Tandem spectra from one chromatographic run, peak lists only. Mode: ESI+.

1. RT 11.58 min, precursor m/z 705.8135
# STRONG [15-100%]
687.1365 686.8024 687.4726 705.8108 687.8053
# WEAK [0-15%]
365.1334 688.1338

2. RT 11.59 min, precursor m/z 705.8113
# STRONG [15-100%]
687.1371 686.8007 687.4709 705.8122 687.8066
# WEAK [0-15%]
365.1359 688.1395

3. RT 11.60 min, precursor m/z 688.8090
# STRONG [15-100%]
687.1360 686.8015

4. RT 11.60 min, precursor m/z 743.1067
# STRONG [15-100%]
686.8019 687.1364 687.4693 687.8018
# WEAK [0-15%]
688.1416 226.9551

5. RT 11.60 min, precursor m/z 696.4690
# STRONG [15-100%]
696.4700
# WEAK [0-15%]
437.2922 158.9639 680.8002 681.1352 265.9617 693.1292 226.9480 692.8065 436.2779 129.9869

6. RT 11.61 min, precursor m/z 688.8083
# STRONG [15-100%]
687.1360 686.8015

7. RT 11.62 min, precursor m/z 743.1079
# STRONG [15-100%]
687.1378 686.8001 687.4691 687.8059
# WEAK [0-15%]
688.1396 265.9615

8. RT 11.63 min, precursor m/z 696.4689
# STRONG [15-100%]
696.4671
# WEAK [0-15%]
158.9653 681.4629 216.9222 692.7899 226.9507 387.2443 129.9908 495.3293 90.9779 681.1389 371.2404 553.3671

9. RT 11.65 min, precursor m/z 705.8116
# STRONG [15-100%]
687.1368 705.8123 686.8033 687.4711 687.8036
# WEAK [0-15%]
365.1364 688.1396

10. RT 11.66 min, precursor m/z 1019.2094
# STRONG [15-100%]
1019.2119
# WEAK [0-15%]
686.7999 687.4639 687.1307 226.9509 687.8134

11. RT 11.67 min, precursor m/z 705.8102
# STRONG [15-100%]
705.8117 687.1367 686.8007 687.4703 687.8045
# WEAK [0-15%]
365.1384 688.1379 226.9530

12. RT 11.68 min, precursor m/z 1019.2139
# STRONG [15-100%]
1019.2115
# WEAK [0-15%]
687.4757 687.1342 686.8011 226.9491 687.7979 730.8298

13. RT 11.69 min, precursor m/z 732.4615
# STRONG [15-100%]
730.1547 730.4925 687.1385 686.8033 730.8275 687.4711 706.8163 706.4839 226.9517 687.8017 706.1449
# WEAK [0-15%]
688.1514 216.9269 265.9655 129.9895 686.4647

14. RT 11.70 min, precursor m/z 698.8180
# STRONG [15-100%]
696.4664 696.1312 696.8029 697.1353
# WEAK [0-15%]
129.9874 680.8000 409.2678 226.9522 681.1270

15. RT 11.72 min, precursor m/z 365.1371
# STRONG [15-100%]
365.1376 90.9769 158.9646
# WEAK [0-15%]
243.0995 226.9451 363.2411 163.0007

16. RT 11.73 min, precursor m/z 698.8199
# STRONG [15-100%]
696.4675 696.1338 696.8022 697.1373
# WEAK [0-15%]
226.9521 681.1379 409.2699

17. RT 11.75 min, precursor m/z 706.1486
# STRONG [15-100%]
706.1476 687.1368 686.8036
# WEAK [0-15%]
687.4709 687.8052 365.1396 688.1414 226.9514 366.1424 688.4679

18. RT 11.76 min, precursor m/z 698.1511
# STRONG [15-100%]
696.4673 696.1339
# WEAK [0-15%]
226.9514 409.2684 438.2900 681.1304 158.9652 447.2927 466.3030 389.2527 437.2867 680.7881 681.4662 438.7883 409.7653

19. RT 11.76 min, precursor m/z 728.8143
# STRONG [15-100%]
706.1478 706.4850 706.8167 707.1553 705.4834 686.7982 705.8170 687.1390
# WEAK [0-15%]
687.4726 707.4827 685.4421 687.8027 686.4399 725.5061 226.9499 265.9591 90.9774 706.0861 216.9265

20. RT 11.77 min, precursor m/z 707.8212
# STRONG [15-100%]
706.1489 705.8118 705.4771 686.8011
# WEAK [0-15%]
687.1372 687.4703 687.8058

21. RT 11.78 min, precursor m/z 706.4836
# STRONG [15-100%]
706.4837
# WEAK [0-15%]
686.8027 687.1357 687.4713 687.8051 365.1386 688.1417 226.9527 366.1441

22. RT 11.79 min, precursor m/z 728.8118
# STRONG [15-100%]
706.4840 706.1483 706.8220 705.8096 707.1492
# WEAK [0-15%]
705.4781 687.4669 707.4870 687.1306 685.4286 158.9641 686.8030 226.9532 686.4457 707.8144 725.1648

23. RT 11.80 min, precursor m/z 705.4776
# STRONG [15-100%]
705.4773 687.1388 686.8011 687.4687
# WEAK [0-15%]
687.8058 226.9529 365.1342 129.9877 158.9640 216.9252 409.2726 265.9620 366.1332 380.2503 90.9762 389.2525 703.3651 313.2010 496.3343

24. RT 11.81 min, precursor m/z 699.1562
# STRONG [15-100%]
696.4680 696.8027 696.1328 697.1334 467.3130 380.7449 438.2875 409.2675 226.9517 496.3358 447.2897 467.8105 679.4672 409.7679 525.3519 438.7920
# WEAK [0-15%]
389.2531 583.3978 497.3291 115.0770 380.2474 554.8734

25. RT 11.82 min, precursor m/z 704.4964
# STRONG [15-100%]
686.8010 687.1359 687.4689 226.9533 365.1388 409.2651 158.9669 687.8040 409.7644
# WEAK [0-15%]
679.4576 447.2903 389.2527 467.3010 701.8386 612.4101 366.1371 380.7524 554.3773 90.9784

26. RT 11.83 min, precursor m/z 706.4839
# STRONG [15-100%]
706.4837
# WEAK [0-15%]
687.1393 686.8035 687.4703 365.1380

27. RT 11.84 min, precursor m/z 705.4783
# STRONG [15-100%]
705.4774
# WEAK [0-15%]
687.1366 686.8015 365.1372 687.4714 226.9519 496.3302 409.2686 380.2460 621.4252 438.2915 687.8063 129.9879 679.4680 688.1320 467.3059 447.3020 525.8533

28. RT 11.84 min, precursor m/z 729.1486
# STRONG [15-100%]
706.4837 706.1489 706.8176 707.1497
# WEAK [0-15%]
707.4858 705.8114 725.4896 685.4339

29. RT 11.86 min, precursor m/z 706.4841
# STRONG [15-100%]
706.4833
# WEAK [0-15%]
686.8030 687.1368 687.4724

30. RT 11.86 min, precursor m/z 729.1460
# STRONG [15-100%]
706.4838 706.1473 706.8201 707.1534
# WEAK [0-15%]
707.4860 705.4777 707.8161

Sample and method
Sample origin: Homo sapiens
Acquired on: maXis
Study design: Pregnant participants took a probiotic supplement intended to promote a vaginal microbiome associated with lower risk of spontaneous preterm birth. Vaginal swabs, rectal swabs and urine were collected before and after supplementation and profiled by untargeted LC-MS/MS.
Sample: clinical group: pregnant; material: rectal swab; treatment: after probiotic supplement; method: C18 RP-UHPLC, positive, Bruker maXis Impact
Dataset: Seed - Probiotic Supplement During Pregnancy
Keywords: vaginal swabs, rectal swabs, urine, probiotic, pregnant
